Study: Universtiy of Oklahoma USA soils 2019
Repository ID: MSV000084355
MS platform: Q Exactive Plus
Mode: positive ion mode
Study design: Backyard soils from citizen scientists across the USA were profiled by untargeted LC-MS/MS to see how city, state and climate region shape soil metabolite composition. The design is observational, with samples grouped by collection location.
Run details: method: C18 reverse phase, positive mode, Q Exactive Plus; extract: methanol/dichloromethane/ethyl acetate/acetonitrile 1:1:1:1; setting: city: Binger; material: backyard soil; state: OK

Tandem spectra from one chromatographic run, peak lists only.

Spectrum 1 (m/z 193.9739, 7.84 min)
strong (>30%): 135.044
medium (5-30%): 58.066 107.049
weak (<5%): 176.070

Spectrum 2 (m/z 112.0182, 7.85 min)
strong (>30%): 89.002 98.008
medium (5-30%): 70.066 112.018
weak (<5%): 68.008 77.013 95.024 97.010 100.012 101.012

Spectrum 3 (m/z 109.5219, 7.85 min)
strong (>30%): 87.004
medium (5-30%): 69.045 77.999 96.009 98.014
weak (<5%): 72.937 74.998 86.007 90.948

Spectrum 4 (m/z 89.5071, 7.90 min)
strong (>30%): 72.081
medium (5-30%): 61.029 72.045

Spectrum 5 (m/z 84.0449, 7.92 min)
strong (>30%): 84.045
medium (5-30%): 56.050

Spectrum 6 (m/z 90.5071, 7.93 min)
strong (>30%): 72.081
medium (5-30%): 70.066 73.047

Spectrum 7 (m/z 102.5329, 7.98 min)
strong (>30%): 56.965 79.018
medium (5-30%): 70.013 88.024
weak (<5%): 73.084

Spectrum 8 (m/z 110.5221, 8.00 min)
strong (>30%): 87.004 88.005 97.010
medium (5-30%): 69.045 72.938 77.999 96.010 99.014
weak (<5%): 90.948 93.045

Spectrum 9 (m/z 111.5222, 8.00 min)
strong (>30%): 88.005 89.002 97.010
medium (5-30%): 98.008
weak (<5%): 71.937 77.013 106.016

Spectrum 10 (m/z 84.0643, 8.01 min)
strong (>30%): 56.050
weak (<5%): 67.055 69.058

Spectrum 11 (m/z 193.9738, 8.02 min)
strong (>30%): 135.044
medium (5-30%): 58.066 107.049
weak (<5%): 70.057 176.071

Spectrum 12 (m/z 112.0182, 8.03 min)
strong (>30%): 89.002 98.008
medium (5-30%): 77.013 79.997 88.005 95.024 100.011 112.018
weak (<5%): 70.066 107.013

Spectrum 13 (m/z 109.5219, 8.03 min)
strong (>30%): 87.004
medium (5-30%): 69.045 77.999 96.010 98.014
weak (<5%): 72.938 74.998 86.007 90.948 93.045

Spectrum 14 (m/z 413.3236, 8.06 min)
strong (>30%): 413.323
medium (5-30%): 390.173 390.672
weak (<5%): 56.966 219.174 240.084 318.150 335.154 399.175 411.183

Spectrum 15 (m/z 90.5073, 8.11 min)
strong (>30%): 72.081
medium (5-30%): 77.951
weak (<5%): 68.022

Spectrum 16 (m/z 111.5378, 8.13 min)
strong (>30%): 88.005 89.002 97.010 98.007
weak (<5%): 68.072 70.066 82.916 95.092

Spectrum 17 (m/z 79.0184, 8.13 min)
strong (>30%): 63.998 79.022
medium (5-30%): 61.011

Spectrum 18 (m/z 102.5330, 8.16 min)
strong (>30%): 56.965 79.018
medium (5-30%): 70.013 88.023
weak (<5%): 59.061 89.016 91.877

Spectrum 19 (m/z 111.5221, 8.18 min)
strong (>30%): 88.005 89.002 97.010
medium (5-30%): 98.007
weak (<5%): 56.965 57.936 70.066 72.087 95.024 100.012

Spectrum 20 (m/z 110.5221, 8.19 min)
strong (>30%): 87.004 88.005 97.010
medium (5-30%): 69.045 77.999 96.010 99.014
weak (<5%): 70.066 78.999 106.015

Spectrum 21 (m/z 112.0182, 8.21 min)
strong (>30%): 89.002 98.008
medium (5-30%): 88.005 97.010 112.018
weak (<5%): 59.931 70.066 79.997 101.011 107.013

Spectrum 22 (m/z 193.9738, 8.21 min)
strong (>30%): 135.044
medium (5-30%): 58.066 107.049

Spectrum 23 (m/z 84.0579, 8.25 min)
strong (>30%): 56.050 84.056
weak (<5%): 67.055 67.880 71.912

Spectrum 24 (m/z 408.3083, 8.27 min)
strong (>30%): 81.019 94.027 250.177 266.172
medium (5-30%): 150.089 164.105 178.120 206.151 221.175 236.162

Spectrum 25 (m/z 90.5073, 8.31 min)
strong (>30%): 72.081
medium (5-30%): 70.959
weak (<5%): 61.920 70.066 73.084

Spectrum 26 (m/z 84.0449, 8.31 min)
strong (>30%): 84.045
medium (5-30%): 56.050

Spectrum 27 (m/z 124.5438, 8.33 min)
strong (>30%): 83.061
medium (5-30%): 84.045 84.056 107.061

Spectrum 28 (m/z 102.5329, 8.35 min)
strong (>30%): 56.965
medium (5-30%): 70.013 79.018 88.023
weak (<5%): 59.061 60.045 71.937

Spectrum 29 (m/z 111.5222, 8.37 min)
strong (>30%): 88.005 89.002 97.010
medium (5-30%): 57.936 70.066 98.007
weak (<5%): 78.999 79.997 100.014 106.015

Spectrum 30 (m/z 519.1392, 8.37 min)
strong (>30%): 73.047 91.058 167.055 299.061
medium (5-30%): 149.045 266.999 281.050 283.030 344.975 415.036

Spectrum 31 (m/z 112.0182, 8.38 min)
strong (>30%): 89.002 98.008 112.018
medium (5-30%): 88.005 101.011 107.013
weak (<5%): 70.066 79.997 100.014

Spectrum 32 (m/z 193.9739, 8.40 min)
strong (>30%): 135.044
medium (5-30%): 58.066 107.049
weak (<5%): 176.070

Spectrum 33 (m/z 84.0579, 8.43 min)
strong (>30%): 56.050 84.056
weak (<5%): 57.070

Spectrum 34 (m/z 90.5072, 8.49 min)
strong (>30%): 72.081
medium (5-30%): 70.066

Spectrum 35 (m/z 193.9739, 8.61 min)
strong (>30%): 135.044
medium (5-30%): 58.066 107.049
weak (<5%): 176.071

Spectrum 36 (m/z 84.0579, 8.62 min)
strong (>30%): 56.050 84.056
medium (5-30%): 57.054
weak (<5%): 57.071

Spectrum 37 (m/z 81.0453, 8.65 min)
strong (>30%): 54.035 81.045
medium (5-30%): 53.039 79.055

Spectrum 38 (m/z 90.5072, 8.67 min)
strong (>30%): 72.081
medium (5-30%): 70.066
weak (<5%): 73.029

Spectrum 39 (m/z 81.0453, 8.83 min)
strong (>30%): 54.035 81.045
medium (5-30%): 79.055
weak (<5%): 74.061

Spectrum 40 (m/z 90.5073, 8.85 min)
strong (>30%): 72.081
medium (5-30%): 70.066
weak (<5%): 65.039 72.045

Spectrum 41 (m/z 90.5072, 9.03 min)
strong (>30%): 72.081
medium (5-30%): 70.066
weak (<5%): 57.058

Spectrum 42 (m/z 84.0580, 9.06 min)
strong (>30%): 56.050 57.054 84.056
weak (<5%): 67.054

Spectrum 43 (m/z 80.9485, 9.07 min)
strong (>30%): 54.035
medium (5-30%): 80.948
weak (<5%): 79.055

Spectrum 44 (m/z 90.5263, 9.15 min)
strong (>30%): 72.081
medium (5-30%): 73.029
weak (<5%): 65.039 73.085

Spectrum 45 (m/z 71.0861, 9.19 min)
strong (>30%): 54.034
medium (5-30%): 65.419

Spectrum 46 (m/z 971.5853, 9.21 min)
strong (>30%): 219.174 369.203 938.586 971.583
medium (5-30%): 203.143 301.176 677.385 733.424 734.437 897.514

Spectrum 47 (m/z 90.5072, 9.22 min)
strong (>30%): 72.081
medium (5-30%): 58.029 72.045
weak (<5%): 65.039

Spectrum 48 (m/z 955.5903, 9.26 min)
strong (>30%): 955.589
medium (5-30%): 219.174 301.178 369.203 677.402
weak (<5%): 203.143 332.783 357.203 443.243 804.924

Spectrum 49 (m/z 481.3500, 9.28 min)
strong (>30%): 481.350
weak (<5%): 57.070 77.886 95.086 166.822 329.906 425.264 475.995

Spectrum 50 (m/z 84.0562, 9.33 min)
strong (>30%): 56.050 57.054 84.056

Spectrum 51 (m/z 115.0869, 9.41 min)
strong (>30%): 56.050 59.037 73.077
medium (5-30%): 59.061 69.070 70.066 72.081 82.053 97.076 115.087

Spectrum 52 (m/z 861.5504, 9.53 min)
strong (>30%): 107.049 163.112 415.174
medium (5-30%): 83.050 147.080 149.060 219.174 471.237 527.300 563.226

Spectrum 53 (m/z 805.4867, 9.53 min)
strong (>30%): 107.049 163.112 415.175
medium (5-30%): 83.050 147.080 149.060 219.174 471.237 527.300 563.227

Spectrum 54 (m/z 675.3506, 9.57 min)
strong (>30%): 107.049 163.112
medium (5-30%): 147.080 149.060 675.350
weak (<5%): 83.050 91.055 119.049 205.122 208.133

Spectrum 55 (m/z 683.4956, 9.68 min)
strong (>30%): 308.148 519.365 683.495
medium (5-30%): 216.138 234.149 244.132 262.143 335.218 391.280 407.239

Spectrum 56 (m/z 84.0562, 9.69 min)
strong (>30%): 56.050 57.054 84.056
weak (<5%): 67.030 67.055

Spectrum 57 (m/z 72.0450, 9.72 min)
strong (>30%): 55.055 57.058 72.045
medium (5-30%): 55.019 56.050
weak (<5%): 53.039 54.035 70.066

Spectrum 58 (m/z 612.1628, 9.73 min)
strong (>30%): 91.058 223.063 225.042 299.061 355.069
medium (5-30%): 73.047 227.022 283.030 285.009 297.082

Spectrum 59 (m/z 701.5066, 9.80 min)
strong (>30%): 701.505
medium (5-30%): 320.183 375.188 376.171 431.251 459.319 460.304 487.312
weak (<5%): 319.126 347.192

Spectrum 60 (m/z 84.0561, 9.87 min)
strong (>30%): 56.050 57.054 84.056
weak (<5%): 67.030 67.055

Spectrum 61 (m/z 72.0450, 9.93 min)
strong (>30%): 55.055 57.058 72.045
medium (5-30%): 55.019 56.050 70.066
weak (<5%): 53.039 54.035

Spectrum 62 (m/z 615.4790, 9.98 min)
strong (>30%): 177.088 193.120
medium (5-30%): 69.045 96.056 179.104 309.205 337.234 469.348
weak (<5%): 57.071 209.151

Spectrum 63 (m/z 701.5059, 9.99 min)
strong (>30%): 701.507
medium (5-30%): 375.188 431.252 459.318 589.383
weak (<5%): 250.141 320.182 376.173 460.300 570.460

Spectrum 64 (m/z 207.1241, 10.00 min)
strong (>30%): 73.065 83.061 124.087 148.087 165.113 207.122
medium (5-30%): 95.061 115.964 137.082 166.097

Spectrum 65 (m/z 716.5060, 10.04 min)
strong (>30%): 69.882 335.219 716.508
medium (5-30%): 279.157
weak (<5%): 130.034 497.923

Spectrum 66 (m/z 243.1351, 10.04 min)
strong (>30%): 161.082 202.109 220.119 243.135
medium (5-30%): 52.917 95.061 110.072 120.056 163.096 179.092

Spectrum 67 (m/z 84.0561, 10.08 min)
strong (>30%): 56.050 57.054 84.056
weak (<5%): 67.030 67.055

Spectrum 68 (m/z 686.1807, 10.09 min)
strong (>30%): 73.047 91.058 223.064 225.043 285.009 299.061 355.069
medium (5-30%): 114.074 283.030 371.101

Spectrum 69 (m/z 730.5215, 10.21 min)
strong (>30%): 208.133 250.143 293.172 730.520
medium (5-30%): 294.133 391.282
weak (<5%): 193.086 312.143 477.319 618.395

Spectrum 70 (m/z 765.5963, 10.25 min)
strong (>30%): 308.149
medium (5-30%): 174.128 189.127 216.138 234.148 244.133 262.143 290.138 326.159
weak (<5%): 306.134

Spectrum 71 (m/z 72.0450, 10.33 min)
strong (>30%): 55.055 57.058 72.045
medium (5-30%): 55.019 56.050
weak (<5%): 53.039 54.035 70.066

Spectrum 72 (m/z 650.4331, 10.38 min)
strong (>30%): 57.071 327.077 383.140 439.203 495.265 551.329 607.391
medium (5-30%): 251.047
weak (<5%): 147.117 153.070

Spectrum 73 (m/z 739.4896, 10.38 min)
strong (>30%): 575.426 739.481
medium (5-30%): 308.149 463.302
weak (<5%): 85.076 187.241 188.142 231.996 326.160 434.448

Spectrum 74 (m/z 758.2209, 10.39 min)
strong (>30%): 73.047 91.058 114.074 167.055 225.043 299.061
medium (5-30%): 149.045 239.095 359.028 429.087

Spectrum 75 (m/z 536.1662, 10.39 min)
strong (>30%): 91.058 167.055 299.061
medium (5-30%): 73.047 114.073 149.045 281.050 283.030 344.976 415.036

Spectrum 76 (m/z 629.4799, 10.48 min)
strong (>30%): 250.063 306.124 362.187 418.250 474.313 530.373 586.438
medium (5-30%): 57.071 170.037 174.031

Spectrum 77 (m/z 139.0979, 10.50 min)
strong (>30%): 97.076 122.072 139.098
medium (5-30%): 56.050 70.066 72.081 96.081 98.048 98.072 111.092

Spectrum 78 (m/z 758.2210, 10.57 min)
strong (>30%): 73.047 91.058 114.073 167.055 225.043 299.061
medium (5-30%): 149.045 239.095 359.028 429.088

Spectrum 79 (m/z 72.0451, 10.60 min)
strong (>30%): 55.055 57.058 72.045
medium (5-30%): 55.019 56.050
weak (<5%): 53.039 54.035 70.066

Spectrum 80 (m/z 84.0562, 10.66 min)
strong (>30%): 56.050 57.054 84.056
medium (5-30%): 67.030 67.055

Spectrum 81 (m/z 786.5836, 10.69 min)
strong (>30%): 562.334 786.583
medium (5-30%): 432.197 450.209 544.324 674.459
weak (<5%): 376.137 488.260 522.970 570.107

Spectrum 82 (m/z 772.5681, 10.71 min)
strong (>30%): 335.219 391.282 772.568
medium (5-30%): 279.157 519.363
weak (<5%): 151.072 207.135 267.085 407.242 501.134

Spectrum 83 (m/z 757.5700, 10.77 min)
strong (>30%): 431.251 757.568
medium (5-30%): 299.062 319.126 320.109 358.233 376.244 432.236 515.380
weak (<5%): 403.255

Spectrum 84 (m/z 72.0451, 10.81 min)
strong (>30%): 55.055 57.058 72.045
medium (5-30%): 55.019 56.050 70.066
weak (<5%): 53.039 54.035

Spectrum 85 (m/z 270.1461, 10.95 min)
strong (>30%): 270.146
medium (5-30%): 68.050 110.072 113.964 122.071 149.082 163.097 187.098 228.124 229.119

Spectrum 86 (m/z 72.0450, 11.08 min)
strong (>30%): 55.055 57.058 72.045
medium (5-30%): 55.019 56.050
weak (<5%): 53.039 54.035 70.066

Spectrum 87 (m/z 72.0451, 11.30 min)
strong (>30%): 55.055 57.058 72.045
medium (5-30%): 55.019 56.050
weak (<5%): 53.039 54.035 70.066

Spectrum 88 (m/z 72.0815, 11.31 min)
strong (>30%): 55.055 72.081
medium (5-30%): 55.019 57.058
weak (<5%): 53.039 54.035 56.050 70.066

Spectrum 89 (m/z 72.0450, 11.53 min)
strong (>30%): 55.055 57.058 72.045
medium (5-30%): 55.019 56.050
weak (<5%): 53.039 54.035 70.066

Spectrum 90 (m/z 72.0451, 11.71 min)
strong (>30%): 55.055 57.058 72.045
medium (5-30%): 55.019 56.050
weak (<5%): 53.039 54.035 70.066

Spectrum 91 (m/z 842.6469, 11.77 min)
strong (>30%): 842.646
medium (5-30%): 376.138 394.146 488.260 506.271 600.387 618.397 730.522
weak (<5%): 68.097 369.226

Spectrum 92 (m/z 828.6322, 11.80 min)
strong (>30%): 391.281 828.629
medium (5-30%): 279.157 349.234 463.302 575.426
weak (<5%): 83.011 207.135 249.073 432.308

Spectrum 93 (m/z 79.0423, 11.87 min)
strong (>30%): 52.019
medium (5-30%): 79.042
weak (<5%): 63.998 66.034

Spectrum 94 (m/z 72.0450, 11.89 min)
strong (>30%): 55.055 57.058 72.045
medium (5-30%): 55.019 56.050 70.066
weak (<5%): 53.039 54.035

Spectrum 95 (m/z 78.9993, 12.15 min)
strong (>30%): 63.998
medium (5-30%): 53.274 61.011 66.863

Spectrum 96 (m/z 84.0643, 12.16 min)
strong (>30%): 56.050
weak (<5%): 57.045 67.030 67.055 69.058 71.892 71.895

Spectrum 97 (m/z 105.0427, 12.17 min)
strong (>30%): 60.958
medium (5-30%): 64.016 70.950 70.953 72.010 81.015 90.020 93.025 105.045
weak (<5%): 63.929

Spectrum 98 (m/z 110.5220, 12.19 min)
strong (>30%): 87.004
medium (5-30%): 72.938 77.999 88.005 96.010 97.010
weak (<5%): 90.948 99.014

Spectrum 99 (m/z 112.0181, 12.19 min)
strong (>30%): 89.002 98.008
medium (5-30%): 79.997 88.005 100.011 112.018
weak (<5%): 70.942 97.010 101.011 107.013

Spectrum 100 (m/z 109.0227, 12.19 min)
strong (>30%): 86.007
medium (5-30%): 77.002 95.012 98.014 109.023
weak (<5%): 70.942 71.941 74.998 88.953

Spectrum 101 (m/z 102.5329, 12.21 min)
strong (>30%): 56.965 79.018
medium (5-30%): 70.013 88.024

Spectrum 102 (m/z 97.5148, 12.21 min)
strong (>30%): 56.965
medium (5-30%): 56.943
weak (<5%): 71.103 72.938

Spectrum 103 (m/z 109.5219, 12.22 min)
strong (>30%): 87.004
medium (5-30%): 77.999 96.010
weak (<5%): 72.938 86.007 90.948

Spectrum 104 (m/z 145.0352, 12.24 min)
strong (>30%): 62.930 121.966
medium (5-30%): 103.956 122.019
weak (<5%): 97.008 145.035

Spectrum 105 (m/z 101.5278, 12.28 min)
strong (>30%): 56.965 79.018
medium (5-30%): 70.013 88.023
weak (<5%): 61.008

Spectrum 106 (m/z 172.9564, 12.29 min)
strong (>30%): 122.019 132.004 150.014
medium (5-30%): 80.993 90.904 99.004 104.009 131.930 145.035 149.940

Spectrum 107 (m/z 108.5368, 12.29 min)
strong (>30%): 86.007
medium (5-30%): 77.002 95.012
weak (<5%): 70.942 85.007 88.953

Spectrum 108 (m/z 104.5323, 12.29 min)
strong (>30%): 60.958 81.015
medium (5-30%): 58.066 72.010 90.020
weak (<5%): 60.081 86.097 97.008

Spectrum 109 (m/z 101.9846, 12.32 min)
strong (>30%): 56.965 79.018
medium (5-30%): 70.013 88.024

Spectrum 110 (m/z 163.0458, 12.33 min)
strong (>30%): 140.030 163.046
medium (5-30%): 84.960 122.019 138.034 139.982
weak (<5%): 80.946 116.966

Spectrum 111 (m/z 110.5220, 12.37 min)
strong (>30%): 87.004
medium (5-30%): 72.938 77.999 88.005 96.010 97.010
weak (<5%): 56.965 88.023 90.948 99.014

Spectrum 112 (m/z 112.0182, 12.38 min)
strong (>30%): 89.002 98.008
medium (5-30%): 56.965 68.008 70.942 77.013 86.019
weak (<5%): 79.997 88.005 112.018

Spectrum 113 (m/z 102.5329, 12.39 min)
strong (>30%): 56.965 79.018
medium (5-30%): 70.013 88.023

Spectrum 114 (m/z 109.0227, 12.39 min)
strong (>30%): 86.007
medium (5-30%): 77.002 95.012 98.014
weak (<5%): 56.966 67.055 70.942 74.998 88.953 109.023

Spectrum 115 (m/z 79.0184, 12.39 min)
strong (>30%): 63.998 79.022
medium (5-30%): 61.011 71.209
weak (<5%): 54.161 62.019 62.626 71.213 73.507

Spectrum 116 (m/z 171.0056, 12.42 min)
strong (>30%): 88.953
medium (5-30%): 72.045 97.008 106.963 120.024 124.974 129.979 130.008 147.990 148.018

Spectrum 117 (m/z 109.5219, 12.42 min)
strong (>30%): 87.004
medium (5-30%): 77.999 96.010
weak (<5%): 72.938 86.007 90.948

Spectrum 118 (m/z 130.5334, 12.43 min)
strong (>30%): 97.008 120.024
medium (5-30%): 71.930 78.998 84.045 88.953 89.940 107.951 125.961
weak (<5%): 72.938
